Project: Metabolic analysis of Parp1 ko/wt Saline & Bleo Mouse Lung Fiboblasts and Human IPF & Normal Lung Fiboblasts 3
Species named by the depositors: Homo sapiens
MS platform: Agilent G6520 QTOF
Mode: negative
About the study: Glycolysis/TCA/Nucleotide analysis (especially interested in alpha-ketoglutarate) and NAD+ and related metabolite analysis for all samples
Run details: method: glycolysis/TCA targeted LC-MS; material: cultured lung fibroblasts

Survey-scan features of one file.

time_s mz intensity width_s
1288 337.897 8.0e2 23
1288 121.033 6.0e2 11
1288 534.808 5.7e2 33
1288 404.550 5.0e2 19
1289 287.910 6.7e2 18
1290 442.012 1.2e3 8
1290 166.971 7.6e2 7
1290 810.121 5.3e2 5
1291 440.869 7.8e2 18
1292 276.929 7.3e2 11
1292 693.972 5.0e2 34
1293 248.971 1.3e3 29
1293 257.924 1.1e3 35
1293 233.923 9.0e2 24
1293 196.902 7.2e2 25
1293 1034.990 4.9e2 11
1294 318.512 8.8e2 34
1294 227.203 5.5e2 5
1294 380.904 5.0e2 7
1295 119.136 1.1e3 41
1295 337.896 1.0e3 46
1296 314.903 1.0e3 17
1296 310.903 7.5e2 25
1296 96.969 7.4e2 46
1296 414.874 6.3e2 10
1296 364.887 4.9e2 13
1297 313.908 7.6e2 11
1297 378.992 6.9e2 21
1297 166.974 5.9e2 27
1298 728.993 5.2e2 60
1299 442.016 9.8e2 24
1299 299.007 5.8e2 15
1299 983.234 5.6e2 12
1301 176.980 8.1e2 10
1301 882.018 6.7e2 73
1301 331.916 5.4e2 19
1301 117.015 5.4e2 11
1301 324.940 5.1e2 17
1301 230.913 4.8e2 34
1302 156.942 1.0e3 28
1302 261.059 9.4e2 44
1302 304.917 9.0e2 21
1302 1005.970 8.7e2 69
1303 338.897 7.5e2 30
1303 322.930 7.3e2 12
1303 275.013 6.3e2 8
1303 241.212 6.1e2 12
1303 311.464 4.8e2 9
1304 346.054 1.2e3 16
1304 176.045 8.1e2 37
1304 558.058 7.2e2 12
1304 129.092 6.8e2 19
1304 709.942 5.1e2 32
1305 263.475 1.2e3 16
1305 609.951 6.3e2 12
1306 427.537 1.3e3 6
1306 1034.968 8.0e2 12
1306 171.133 6.2e2 9
1306 588.971 5.9e2 18
1306 503.278 5.3e2 12
1307 428.033 1.1e3 18
1307 143.106 8.1e2 42
1307 625.931 7.1e2 7
1307 476.838 5.0e2 10
1307 252.920 4.9e2 8
1308 366.934 1.2e3 21
1308 408.013 1.0e3 19
1308 529.966 9.9e2 17
1308 744.074 8.3e2 14
1308 643.929 7.0e2 15
1308 814.083 6.5e2 17
1308 444.912 5.7e2 14
1308 503.997 5.4e2 22
1308 524.961 4.9e2 11
1309 158.925 1.2e3 18
1309 623.942 1.1e3 19
1309 583.964 8.8e2 17
1309 603.957 7.9e2 21
1309 176.982 7.2e2 9
1309 171.101 6.7e2 36
1309 814.094 6.3e2 8
1309 508.988 6.2e2 20
1309 121.033 5.2e2 12
1310 543.938 1.2e3 16
1310 549.945 9.9e2 22
1310 581.957 9.2e2 31
1310 285.099 9.1e2 38
1310 244.951 7.2e2 23
1310 1012.981 7.0e2 14
1310 563.933 6.7e2 21
1310 208.071 6.4e2 41
1310 354.957 5.4e2 17
1311 314.907 9.8e2 41
1311 466.510 7.2e2 7
1311 193.052 6.8e2 51
1311 909.054 5.9e2 51
1312 661.936 9.7e2 13
1312 518.844 5.4e2 7
1312 558.062 5.3e2 15
1313 340.941 1.1e3 22
1313 427.530 1.0e3 7
1313 152.936 7.4e2 78
1313 121.031 5.9e2 10
1314 256.233 8.4e2 4
1314 335.899 7.9e2 32
1314 227.198 5.9e2 9
1314 522.885 5.4e2 11
1314 378.986 5.3e2 7
1315 827.983 1.1e3 59
1315 197.039 7.0e2 14
1315 354.954 6.3e2 29
1315 294.992 6.3e2 6
1315 473.843 4.8e2 21
1316 322.925 9.4e2 8
1316 1034.975 6.0e2 5
1316 129.089 4.8e2 21
1317 380.908 5.7e2 36
1317 310.906 5.7e2 11
1317 370.867 5.2e2 13
1317 171.134 5.0e2 7
1318 261.058 9.6e2 22
1318 171.105 7.1e2 7
1319 256.238 7.7e2 20
1319 433.298 4.9e2 7
1320 196.900 6.4e2 16
1321 248.970 1.0e3 10
1321 311.906 9.6e2 8
1322 119.135 1.0e3 91
1322 534.806 6.3e2 62
1323 259.920 9.1e2 23
1323 115.073 8.7e2 12
1323 275.017 8.3e2 17
1323 134.894 7.1e2 22
1323 208.068 6.1e2 9
1323 299.004 5.7e2 18
1323 442.011 5.2e2 13
1325 285.097 8.2e2 11
1325 364.887 7.1e2 25
1325 259.019 6.9e2 7
1326 116.967 9.0e2 66
1326 338.893 8.5e2 12
1326 211.929 5.2e2 14
1327 276.930 1.1e3 26
1327 156.944 9.0e2 10
1327 318.511 8.2e2 30
1327 433.292 5.8e2 12
1327 982.485 5.1e2 6
1327 350.856 5.1e2 27
1328 744.083 5.6e2 30
1329 155.946 1.3e3 61
1329 209.934 1.1e3 42
1329 284.266 7.4e2 33
1329 214.914 6.5e2 32
1329 380.907 6.1e2 6
1329 294.890 5.0e2 15
1330 196.906 5.7e2 4
1331 171.137 6.8e2 40
1331 227.200 5.1e2 32
1331 116.966 8.8e2 29
1331 957.251 5.4e2 10
1332 212.930 6.1e2 9
1332 275.019 5.3e2 4
1332 299.006 5.3e2 9
1332 757.974 5.1e2 8
1333 1177.237 5.5e2 73
1333 241.218 5.4e2 8
1333 378.992 4.9e2 8
1335 335.902 1.1e3 43
1335 285.095 7.9e2 8
1336 249.036 9.6e2 43
1336 372.967 7.3e2 9
1336 1008.006 6.1e2 22
1336 274.879 5.9e2 26
1336 259.018 5.4e2 5
1337 287.908 8.3e2 21
1337 115.075 7.8e2 17
1337 489.284 5.4e2 18
1338 176.044 9.0e2 24
1338 311.909 7.9e2 68
1339 248.971 9.5e2 83
1339 256.236 9.1e2 25
1339 313.911 7.0e2 6
1340 337.899 1.0e3 8
1340 378.986 6.3e2 14
1341 331.917 8.6e2 26
1341 223.020 5.5e2 14
1342 261.058 1.1e3 37
1342 287.912 8.9e2 17
1342 978.976 8.4e2 162
1342 439.876 5.3e2 12
1342 728.994 4.9e2 31
1342 603.963 4.9e2 5
1343 318.513 6.9e2 5
1343 229.012 6.3e2 20
1344 313.905 7.2e2 13
1344 403.558 6.5e2 16
1344 171.102 6.0e2 21
1345 311.906 8.5e2 10
1345 310.900 7.1e2 49
1345 331.921 6.4e2 5
1345 999.026 5.2e2 16
1346 440.871 1.1e3 49
1346 198.955 5.4e2 25
1346 197.041 5.3e2 21
1347 487.288 7.9e2 42
1347 380.905 7.4e2 45
1347 294.995 5.9e2 24
1348 1005.976 8.2e2 12
1348 372.973 8.2e2 19
1348 193.054 7.5e2 36
1348 909.054 5.4e2 24
1349 474.844 9.9e2 6
1349 152.935 6.9e2 34
1349 230.914 5.3e2 13
1350 128.033 1.1e3 10
1350 354.955 9.2e2 7
1350 324.945 7.6e2 18
1351 366.935 9.0e2 26
1351 78.958 5.4e2 24
1351 318.886 4.8e2 6
1352 322.932 6.3e2 20
1353 372.967 1.0e3 17
1353 156.942 8.9e2 9
1353 176.981 6.8e2 54
1354 982.292 9.0e2 12
1354 996.283 8.9e2 9
1355 984.001 1.1e3 11
1355 340.941 1.0e3 18
1355 579.929 1.0e3 17
1355 285.099 8.0e2 16
1355 198.955 7.3e2 28
1355 595.904 5.1e2 6
1355 241.215 5.1e2 12
1356 545.960 9.2e2 21
1356 625.951 5.2e2 18
1356 299.002 4.9e2 27
1357 565.940 1.1e3 22
1357 563.939 9.2e2 19
1357 276.933 7.5e2 22
1357 659.924 6.9e2 13
1357 1044.966 6.8e2 9
1357 310.907 6.6e2 9
1358 176.045 9.9e2 69
1358 424.002 7.1e2 15
1358 444.019 6.1e2 22
1358 540.949 5.4e2 11
1358 989.020 5.0e2 13
1359 116.968 9.9e2 12
1359 275.018 6.8e2 40
1359 464.989 5.7e2 9
1360 129.092 6.0e2 40
1360 304.921 5.3e2 13
1361 982.422 7.3e2 10
1361 329.922 6.8e2 25
1361 196.901 5.6e2 14
1361 197.041 5.4e2 12
1362 199.001 7.7e2 33
1362 201.025 4.9e2 17
1362 414.881 4.8e2 9
1363 856.991 6.1e2 8
1363 558.060 5.2e2 35
1364 354.955 9.8e2 15
1364 198.997 8.1e2 10
1364 186.972 7.5e2 15
1364 171.134 5.4e2 15
1364 378.983 5.3e2 7
1365 186.975 6.2e2 9
1366 338.989 1.2e3 15
1366 984.008 1.1e3 30
1366 259.016 6.7e2 12
1366 424.008 5.3e2 7
1366 173.077 5.2e2 20
1366 340.937 5.2e2 8
1366 195.905 5.0e2 27
1367 534.812 4.9e2 6
1368 474.841 1.1e3 72
1368 981.775 7.2e2 9
1368 518.846 5.9e2 41
1369 456.833 5.2e2 18
1370 259.920 1.1e3 61
1371 426.022 1.0e3 15
1372 311.910 9.8e2 19
1372 414.872 5.9e2 20
1373 1007.990 5.5e2 7
1373 227.202 5.5e2 39
1374 313.908 8.9e2 16
1374 882.020 5.2e2 43
1374 439.874 4.9e2 17
1375 395.866 5.9e2 8
1375 290.902 5.0e2 10
1376 155.945 1.1e3 4
1376 256.235 7.3e2 20
1376 352.856 5.6e2 6
1377 338.988 1.2e3 31
1377 364.887 6.3e2 20
1377 299.004 5.1e2 14
1378 1063.019 1.1e3 198
1378 276.930 8.7e2 21
1378 134.894 6.5e2 24
1378 397.863 6.0e2 88
1379 311.910 1.2e3 29
1379 249.036 8.8e2 34
1380 1034.990 6.0e2 68
1380 443.016 5.6e2 12
1380 257.820 4.9e2 9
1381 324.944 6.0e2 8
1382 354.954 9.3e2 41
1382 755.988 8.4e2 8
1382 198.953 5.6e2 32
1382 171.101 5.0e2 25
1384 199.000 8.0e2 24
1384 208.071 6.4e2 66
1384 882.025 5.8e2 12
1385 487.287 7.0e2 35
1385 255.821 5.0e2 28
1386 856.979 8.6e2 156
1386 380.905 8.0e2 33
1386 372.968 6.5e2 13
1386 1034.989 6.0e2 51
1387 983.997 1.1e3 26
1387 214.912 7.0e2 13
1388 287.911 9.1e2 31
1388 310.903 7.5e2 22
1388 176.983 7.3e2 19
1388 299.005 7.0e2 14
1389 364.891 6.0e2 18
1391 338.895 9.7e2 50
1391 121.029 8.3e2 9
1391 171.136 6.7e2 5
1392 275.016 5.9e2 16
1392 152.938 5.9e2 17
1393 209.067 6.3e2 17
1393 441.867 5.8e2 9
1394 248.972 7.0e2 8
1395 292.893 1.2e3 11
1395 1080.008 8.3e2 164
1396 129.089 6.9e2 8
1396 379.908 5.8e2 14
1396 284.267 5.7e2 25
1397 1007.994 7.7e2 55
1397 152.935 5.4e2 31
1397 254.958 5.4e2 11
1398 261.058 9.3e2 42
1398 184.986 8.8e2 7
1398 274.880 6.4e2 31
1399 372.966 7.8e2 8
1399 331.914 7.6e2 8
1399 366.887 5.5e2 7
1400 982.295 8.6e2 11
1401 743.073 5.0e2 26
1402 264.951 9.4e2 23
1402 318.511 8.0e2 10
1402 193.055 6.0e2 18
1403 276.930 1.2e3 31
1403 260.918 1.0e3 57
1403 193.050 7.4e2 20
1403 505.992 6.5e2 11
1404 256.237 9.1e2 12
1404 299.004 5.4e2 7
1405 285.098 1.2e3 43
1405 709.940 5.7e2 48
1405 196.901 5.0e2 12
1406 284.269 5.9e2 9
1407 116.967 9.9e2 10
1407 176.042 9.8e2 13
1407 274.882 5.0e2 36
1408 440.872 1.2e3 53
1408 984.009 1.1e3 12
1408 882.022 5.0e2 23
1408 518.851 4.9e2 10
1409 439.874 5.8e2 19
1409 230.914 5.6e2 25
1409 255.824 5.3e2 8
1410 318.886 5.3e2 13
1411 143.108 6.8e2 18
1412 196.903 6.5e2 19
1412 186.971 6.2e2 20
1414 193.055 5.7e2 15
1415 335.900 1.2e3 135
1415 581.955 7.2e2 31
1415 487.295 6.9e2 15
1415 152.933 6.6e2 5
1415 354.950 6.6e2 8
1415 208.068 6.1e2 10
1416 256.234 8.2e2 6
1416 248.970 7.3e2 12
1416 994.026 5.0e2 21
1417 194.906 1.3e3 13
1417 379.910 5.6e2 22
1417 324.941 5.2e2 11
1418 259.919 1.3e3 47
1418 276.928 9.9e2 23
1418 372.965 6.3e2 9
1418 397.865 5.3e2 8
1419 338.992 9.1e2 24
1419 364.887 8.5e2 49
1419 329.921 7.3e2 85
1419 198.953 6.6e2 26
1419 442.866 4.9e2 7
1420 96.969 7.9e2 19
